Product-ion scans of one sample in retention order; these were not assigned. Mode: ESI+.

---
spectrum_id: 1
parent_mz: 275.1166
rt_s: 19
data:
  86.060: 33
  111.078: 41
  112.086: 40
  116.962: 79
  142.043: 55
  143.051: 127
  144.059: 56
  155.026: 158
  156.034: 40
  187.077: 473
  188.085: 1000
  189.085: 71
  201.033: 202
  230.097: 33
  275.117: 144

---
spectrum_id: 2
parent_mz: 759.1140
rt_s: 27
data:
  121.064: 352
  138.090: 155
  540.001: 37
  622.030: 1000
  623.033: 150

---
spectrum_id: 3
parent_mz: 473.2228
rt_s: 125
data:
  70.065: 46
  116.070: 166
  166.051: 54
  195.077: 663
  196.080: 46
  213.094: 67
  223.071: 1000
  224.075: 200
  232.139: 57
  259.111: 47
  294.142: 142
  295.145: 123
  322.140: 90
  345.124: 53

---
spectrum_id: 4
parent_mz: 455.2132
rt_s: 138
data:
  116.069: 124
  120.080: 42
  122.059: 37
  195.076: 670
  196.078: 86
  223.071: 1000
  224.075: 101
  225.076: 30
  294.144: 129
  322.138: 66

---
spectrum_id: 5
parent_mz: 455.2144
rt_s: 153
data:
  116.071: 149
  161.071: 33
  195.076: 691
  196.079: 73
  223.071: 1000
  224.074: 117
  294.145: 85
  322.139: 53

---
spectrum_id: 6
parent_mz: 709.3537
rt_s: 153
data:
  116.069: 67
  138.053: 100
  171.079: 234
  172.078: 70
  186.078: 99
  204.090: 76
  263.139: 87
  268.129: 114
  272.165: 109
  274.095: 58
  339.206: 84
  382.180: 59
  438.193: 113
  442.232: 275
  467.191: 66
  539.287: 870
  540.291: 235
  606.321: 59
  634.320: 83
  635.327: 56
  706.370: 59
  709.355: 1000

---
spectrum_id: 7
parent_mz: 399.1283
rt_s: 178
data:
  115.959: 54
  116.069: 97
  126.021: 65
  126.053: 44
  133.060: 47
  134.061: 47
  138.047: 51
  160.042: 70
  172.083: 60
  189.072: 44
  202.094: 54
  213.124: 54
  243.090: 68
  265.070: 64
  279.084: 146
  293.094: 178
  314.062: 55
  349.089: 81
  356.117: 165
  377.146: 51
  382.116: 51
  399.129: 1000

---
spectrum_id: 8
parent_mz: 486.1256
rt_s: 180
data:
  86.097: 48
  107.048: 44
  114.037: 283
  134.060: 42
  160.043: 1000
  161.045: 78
  162.053: 111
  187.053: 56
  189.067: 63
  211.054: 47
  217.062: 143
  234.023: 44
  243.043: 63
  255.043: 161
  256.048: 40
  303.081: 52
  309.055: 62
  321.092: 45
  331.074: 71
  332.059: 95
  349.085: 463
  350.090: 108

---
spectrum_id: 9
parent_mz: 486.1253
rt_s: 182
data:
  87.026: 44
  107.048: 51
  114.037: 286
  122.061: 36
  129.102: 52
  134.060: 72
  160.043: 1000
  161.046: 70
  162.041: 99
  187.053: 47
  189.067: 40
  211.052: 36
  217.060: 166
  243.045: 89
  255.042: 151
  275.064: 49
  303.081: 57
  309.053: 95
  331.075: 80
  332.057: 43
  349.087: 440
  350.088: 103

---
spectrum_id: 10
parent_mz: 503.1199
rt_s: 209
data:
  72.081: 31
  86.096: 45
  120.080: 135
  129.100: 31
  185.163: 35
  199.105: 31
  255.066: 1000
  256.069: 165
  267.149: 35

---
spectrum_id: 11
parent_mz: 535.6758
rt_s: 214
data:
  114.037: 222
  122.060: 151
  145.028: 239
  160.043: 957
  161.046: 111
  162.056: 90
  174.058: 182
  177.055: 532
  178.057: 127
  189.068: 341
  191.084: 125
  217.063: 209
  255.045: 95
  275.071: 97
  277.104: 108
  285.076: 1000
  286.080: 119
  303.081: 80
  311.104: 274
  323.107: 392
  349.086: 509
  350.092: 115

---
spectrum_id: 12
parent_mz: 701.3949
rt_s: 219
data:
  143.078: 59
  155.083: 86
  162.088: 60
  173.093: 54
  179.113: 56
  244.127: 101
  245.145: 236
  262.158: 62
  314.171: 57
  341.182: 197
  342.202: 336
  439.185: 59
  451.209: 58
  523.274: 52
  524.302: 65
  548.166: 62
  566.172: 57
  567.190: 50
  701.395: 1000

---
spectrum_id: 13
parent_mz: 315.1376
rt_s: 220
data:
  85.026: 50
  105.069: 33
  112.021: 69
  113.026: 32
  124.020: 68
  126.060: 34
  142.032: 182
  148.113: 48
  158.025: 39
  165.076: 52
  170.026: 1000
  171.028: 39
  172.023: 64
  180.086: 83
  193.106: 33
  194.116: 54
  198.095: 58
  226.090: 225
  227.099: 40
  256.104: 35

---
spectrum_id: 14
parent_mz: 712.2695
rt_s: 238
data:
  409.233: 47
  498.228: 18
  532.209: 22
  534.247: 73
  535.256: 20
  550.215: 562
  551.221: 169
  552.218: 59
  553.225: 28
  554.207: 20
  568.226: 87
  712.269: 1000

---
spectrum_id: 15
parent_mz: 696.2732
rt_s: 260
data:
  148.003: 19
  478.262: 8
  497.082: 9
  500.246: 11
  516.207: 14
  518.255: 57
  519.259: 14
  534.222: 248
  535.227: 61
  536.223: 15
  576.229: 16
  680.309: 19
  696.274: 1000

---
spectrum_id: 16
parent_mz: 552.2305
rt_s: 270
data:
  126.021: 43
  148.004: 76
  209.131: 35
  432.272: 61
  484.252: 41
  500.217: 150
  501.221: 34
  518.226: 229
  519.226: 64
  536.236: 1000
  537.241: 277
  538.238: 85
  552.230: 73

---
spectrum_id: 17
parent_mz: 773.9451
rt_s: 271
data:
  126.021: 41
  227.143: 32
  319.242: 67
  337.253: 260
  338.256: 72
  462.268: 1000
  463.271: 296
  464.270: 94
  480.278: 256
  481.282: 82
  498.289: 129
  499.291: 40
  516.300: 35

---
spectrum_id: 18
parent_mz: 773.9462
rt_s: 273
data:
  126.021: 35
  227.144: 33
  319.243: 62
  337.253: 234
  338.256: 63
  462.268: 1000
  463.271: 298
  464.269: 93
  480.279: 258
  481.280: 79
  498.288: 125
  499.293: 36
  516.298: 35

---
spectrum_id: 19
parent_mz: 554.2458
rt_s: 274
data:
  148.003: 12
  484.248: 6
  500.217: 27
  501.223: 8
  502.255: 6
  518.227: 41
  519.228: 16
  520.237: 6
  536.236: 135
  537.238: 41
  538.239: 10
  554.246: 1000

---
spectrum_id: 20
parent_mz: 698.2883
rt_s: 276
data:
  518.224: 29
  519.231: 10
  520.275: 7
  524.245: 7
  536.237: 85
  537.240: 18
  578.248: 7
  682.323: 9
  698.289: 1000

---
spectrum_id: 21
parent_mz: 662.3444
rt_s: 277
data:
  126.021: 101
  208.063: 72
  241.194: 33
  319.242: 40
  337.253: 195
  338.257: 51
  355.264: 32
  462.267: 1000
  463.271: 252
  464.271: 82
  480.278: 202
  481.281: 53

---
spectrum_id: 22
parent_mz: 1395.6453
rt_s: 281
data:
  109.028: 336
  127.038: 125
  141.018: 93
  145.049: 65
  163.060: 124
  169.049: 1000
  170.052: 118
  187.060: 79
  229.070: 560
  230.075: 54
  289.091: 597
  290.095: 88
  339.090: 51
  421.137: 86
  421.348: 302
  422.349: 67
  439.358: 463
  440.356: 164
  457.369: 339
  458.371: 98
  597.376: 77
  615.388: 127

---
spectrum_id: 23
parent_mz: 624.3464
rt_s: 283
data:
  393.279: 33
  429.300: 33
  475.995: 32
  477.989: 49
  540.007: 135
  558.015: 39
  622.029: 1000

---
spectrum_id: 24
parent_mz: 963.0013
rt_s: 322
data:
  85.030: 101
  129.054: 149
  147.063: 99
  189.165: 89
  203.181: 64
  217.197: 80
  245.186: 68
  423.366: 195
  424.367: 102
  441.374: 200
  442.367: 76
  445.130: 189
  489.123: 63
  491.239: 138
  500.244: 123
  507.134: 1000
  508.138: 174
  645.296: 73
  808.442: 65
  835.403: 66
  853.431: 68
  889.978: 76

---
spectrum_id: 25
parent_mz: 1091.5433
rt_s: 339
data:
  127.037: 32
  145.048: 31
  331.100: 14
  445.133: 13
  507.134: 166
  508.138: 29
  963.463: 21
  1091.543: 1000

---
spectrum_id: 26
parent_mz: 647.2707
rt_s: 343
data:
  191.088: 51
  205.096: 48
  229.099: 50
  255.114: 150
  269.126: 49
  281.137: 48
  299.139: 1000
  300.142: 201
  301.118: 112
  327.131: 71
  329.141: 50
  381.141: 74
  411.152: 49
  413.173: 65
  441.167: 134
  442.180: 45
  443.174: 99
  444.195: 74
  485.243: 51
  515.224: 75
  647.273: 356

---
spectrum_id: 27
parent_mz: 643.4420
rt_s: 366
data:
  111.115: 32
  149.097: 33
  165.091: 1000
  166.092: 61
  177.092: 39
  203.107: 99
  327.143: 45
  427.357: 427
  428.359: 176

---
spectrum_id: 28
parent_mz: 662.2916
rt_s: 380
data:
  115.038: 56
  122.058: 57
  189.069: 58
  190.084: 86
  229.093: 54
  255.114: 105
  283.105: 58
  299.136: 103
  300.147: 92
  301.145: 53
  313.154: 1000
  314.157: 342
  315.134: 122
  329.146: 64
  341.147: 98
  347.162: 61
  349.085: 64
  427.185: 67
  455.183: 152
  456.185: 68
  457.201: 107
  662.284: 177

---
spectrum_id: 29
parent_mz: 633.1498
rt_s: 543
data:
  153.054: 18
  223.063: 30
  224.067: 23
  225.043: 20
  226.950: 19
  227.041: 20
  242.843: 21
  251.129: 20
  283.052: 18
  286.012: 23
  299.061: 21
  300.063: 20
  311.144: 23
  329.242: 26
  355.070: 20
  356.066: 44
  357.071: 76
  358.065: 23
  369.184: 21
  373.102: 23
  630.412: 27
  633.150: 1000

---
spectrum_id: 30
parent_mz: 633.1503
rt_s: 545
data:
  137.054: 56
  184.888: 44
  223.060: 58
  225.060: 36
  357.071: 94
  633.151: 1000

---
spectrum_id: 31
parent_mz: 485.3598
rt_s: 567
data:
  184.888: 55
  209.079: 61
  485.360: 1000

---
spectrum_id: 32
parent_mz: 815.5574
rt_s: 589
data:
  115.072: 42
  140.073: 50
  195.099: 41
  815.558: 1000

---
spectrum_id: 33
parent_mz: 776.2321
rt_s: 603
data:
  223.064: 275
  225.060: 86
  266.994: 192
  281.049: 213
  285.012: 343
  297.085: 123
  299.059: 376
  301.056: 93
  323.152: 95
  341.018: 164
  355.069: 1000
  356.070: 386
  357.071: 118
  359.026: 373
  360.025: 147
  361.027: 104
  371.102: 350
  374.086: 86
  403.186: 81
  429.089: 313
  445.118: 124
  446.119: 128

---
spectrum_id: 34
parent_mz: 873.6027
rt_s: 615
data:
  117.089: 46
  137.053: 45
  197.077: 64
  209.077: 47
  679.449: 43
  873.604: 1000

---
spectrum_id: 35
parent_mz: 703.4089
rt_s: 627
data:
  165.054: 51
  195.104: 41
  197.080: 83
  255.119: 43
  293.139: 38
  321.174: 57
  483.227: 84
  484.223: 48
  631.338: 49
  645.366: 155
  646.365: 60
  647.340: 53
  648.356: 40
  671.382: 1000
  672.313: 44
  672.386: 472
  673.394: 74
  685.393: 89
  686.399: 74
  701.417: 59
  701.569: 50
  703.412: 361

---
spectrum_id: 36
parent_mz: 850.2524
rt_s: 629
data:
  223.064: 227
  225.042: 101
  281.049: 198
  285.010: 124
  297.083: 95
  299.061: 329
  300.061: 73
  341.019: 210
  342.017: 64
  355.070: 1000
  356.069: 343
  357.069: 245
  359.027: 309
  360.030: 64
  371.099: 368
  372.102: 161
  373.096: 65
  429.089: 184
  430.088: 120
  431.082: 73
  445.123: 117
  446.119: 98

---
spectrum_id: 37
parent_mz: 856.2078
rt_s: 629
data:
  123.042: 60
  211.089: 45
  223.091: 43
  266.998: 51
  267.119: 49
  281.053: 75
  287.008: 44
  299.057: 52
  302.063: 49
  355.068: 240
  356.069: 180
  357.065: 255
  358.073: 76
  359.023: 57
  361.030: 44
  373.102: 53
  374.104: 54
  429.087: 47
  431.085: 63
  432.085: 67
  448.127: 58
  856.209: 1000

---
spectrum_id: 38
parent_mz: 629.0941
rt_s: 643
data:
  123.042: 103
  181.083: 70
  193.081: 84
  195.101: 52
  197.083: 74
  209.076: 61
  253.100: 66
  265.101: 46
  299.062: 44
  309.137: 45
  311.142: 45
  325.155: 44
  625.303: 72
  625.395: 71
  626.304: 76
  626.388: 208
  627.270: 54
  627.331: 58
  627.374: 50
  627.413: 46
  627.492: 82
  629.092: 1000

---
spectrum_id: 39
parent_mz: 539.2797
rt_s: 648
data:
  123.041: 207
  137.056: 93
  153.053: 70
  177.090: 81
  181.079: 72
  193.083: 87
  197.075: 62
  209.079: 122
  221.077: 65
  223.091: 120
  235.132: 113
  237.107: 190
  253.102: 99
  281.296: 78
  282.279: 297
  283.289: 67
  293.140: 99
  371.165: 72
  536.325: 62
  536.608: 78
  537.251: 194
  537.340: 1000

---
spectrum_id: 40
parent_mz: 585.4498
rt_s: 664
data:
  107.965: 61
  123.040: 133
  158.964: 164
  162.997: 68
  163.073: 66
  179.065: 88
  181.081: 61
  193.082: 68
  197.077: 76
  209.075: 173
  223.095: 92
  267.122: 57
  297.135: 52
  440.205: 52
  529.385: 51
  582.375: 140
  583.363: 68
  583.908: 51
  585.448: 1000

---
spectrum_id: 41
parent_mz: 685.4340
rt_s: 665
data:
  123.041: 129
  137.057: 38
  158.961: 92
  175.036: 45
  181.084: 59
  195.098: 43
  226.951: 57
  269.138: 42
  287.088: 43
  327.156: 38
  351.201: 38
  667.459: 45
  682.125: 179
  682.466: 351
  682.796: 224
  683.136: 50
  683.351: 61
  683.445: 100
  683.511: 36
  683.578: 49
  683.619: 46
  685.438: 1000

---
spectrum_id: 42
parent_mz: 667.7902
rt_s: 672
data:
  123.043: 43
  132.986: 46
  135.002: 18
  158.961: 42
  175.952: 17
  181.093: 22
  209.079: 31
  223.098: 22
  226.951: 58
  237.110: 22
  247.088: 18
  263.957: 22
  279.151: 23
  283.265: 20
  295.080: 18
  311.290: 33
  351.174: 25
  447.299: 22
  665.534: 23
  667.789: 1000

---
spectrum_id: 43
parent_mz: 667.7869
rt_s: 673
data:
  80.948: 21
  107.965: 27
  123.041: 23
  158.962: 46
  162.997: 21
  184.881: 22
  197.077: 31
  209.075: 26
  216.919: 47
  226.950: 78
  237.111: 25
  251.088: 22
  277.142: 21
  293.138: 21
  296.154: 23
  311.152: 42
  311.295: 57
  323.147: 25
  389.248: 24
  421.221: 25
  665.546: 27
  667.789: 1000

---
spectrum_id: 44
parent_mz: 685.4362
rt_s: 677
data:
  107.968: 11
  121.059: 9
  123.040: 16
  132.989: 10
  136.048: 11
  158.966: 25
  181.083: 17
  209.078: 22
  216.923: 16
  226.953: 31
  237.108: 9
  267.116: 12
  323.144: 17
  381.184: 10
  667.803: 10
  681.950: 9
  682.378: 10
  682.706: 11
  683.439: 17
  683.515: 11
  683.621: 14
  685.438: 1000

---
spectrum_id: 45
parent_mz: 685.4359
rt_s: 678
data:
  685.435: 1000

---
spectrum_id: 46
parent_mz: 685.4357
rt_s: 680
data:
  685.436: 1000

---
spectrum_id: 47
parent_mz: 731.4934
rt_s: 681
data:
  686.439: 254
  687.442: 1000
  688.448: 197
  689.445: 35

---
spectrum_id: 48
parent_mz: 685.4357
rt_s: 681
data:
  685.435: 1000

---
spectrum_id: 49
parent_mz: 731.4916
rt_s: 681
data:
  69.044: 33
  158.962: 35
  226.953: 48
  686.440: 279
  687.443: 1000
  688.444: 244
  689.450: 36

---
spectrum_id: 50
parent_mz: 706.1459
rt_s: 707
data:
  90.976: 87
  132.989: 25
  147.004: 28
  158.964: 187
  159.968: 25
  162.997: 24
  197.077: 35
  198.085: 25
  200.951: 30
  209.078: 31
  216.923: 40
  226.950: 323
  237.111: 31
  294.937: 77
  298.969: 34
  362.922: 39
  369.152: 33
  679.458: 27
  706.148: 1000

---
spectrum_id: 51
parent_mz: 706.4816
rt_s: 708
data:
  90.977: 35
  123.039: 34
  132.983: 26
  158.963: 139
  162.998: 30
  197.081: 24
  209.080: 28
  211.101: 20
  213.008: 19
  216.922: 57
  217.078: 23
  218.916: 22
  226.949: 267
  227.954: 32
  231.058: 23
  263.123: 20
  294.939: 22
  295.150: 24
  297.135: 25
  298.973: 24
  329.166: 20
  706.480: 1000

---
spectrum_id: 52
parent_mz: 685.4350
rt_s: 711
data:
  90.977: 22
  107.968: 20
  123.040: 23
  132.987: 42
  158.966: 26
  175.031: 24
  181.083: 29
  195.098: 19
  197.076: 16
  206.897: 18
  209.077: 18
  216.921: 37
  223.092: 16
  226.953: 82
  229.088: 16
  237.111: 17
  295.116: 19
  307.155: 16
  311.153: 19
  683.438: 74
  683.630: 30
  685.436: 1000

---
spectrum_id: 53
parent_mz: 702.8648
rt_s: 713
data:
  90.975: 49
  123.040: 99
  137.058: 62
  158.961: 334
  161.018: 45
  181.081: 55
  197.075: 58
  216.922: 78
  218.916: 51
  226.951: 1000
  227.950: 76
  261.070: 44
  263.960: 60
  287.088: 48
  294.935: 89
  296.994: 53
  307.152: 51
  362.926: 85
  363.135: 49
  385.183: 55
  430.913: 59
  521.352: 47

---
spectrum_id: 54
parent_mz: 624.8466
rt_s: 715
data:
  90.976: 48
  123.041: 31
  132.987: 57
  147.006: 42
  158.962: 206
  179.067: 31
  197.079: 48
  209.082: 32
  216.920: 123
  218.917: 43
  226.951: 197
  237.111: 33
  477.985: 63
  540.008: 103
  622.028: 1000
  623.034: 155
  623.328: 40

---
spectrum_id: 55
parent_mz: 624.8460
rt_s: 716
data:
  80.948: 33
  90.978: 33
  123.040: 53
  158.963: 166
  162.998: 41
  179.065: 31
  216.922: 139
  218.917: 36
  226.953: 178
  477.989: 53
  540.006: 118
  622.029: 1000
  622.413: 39
  623.031: 135

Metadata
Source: Acinonyx jubatus
Acquired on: maXis
Sample: method: C18 positive ESI maXis; health: healthy; material: feces; treatment: original diet (Special Beef)
Title: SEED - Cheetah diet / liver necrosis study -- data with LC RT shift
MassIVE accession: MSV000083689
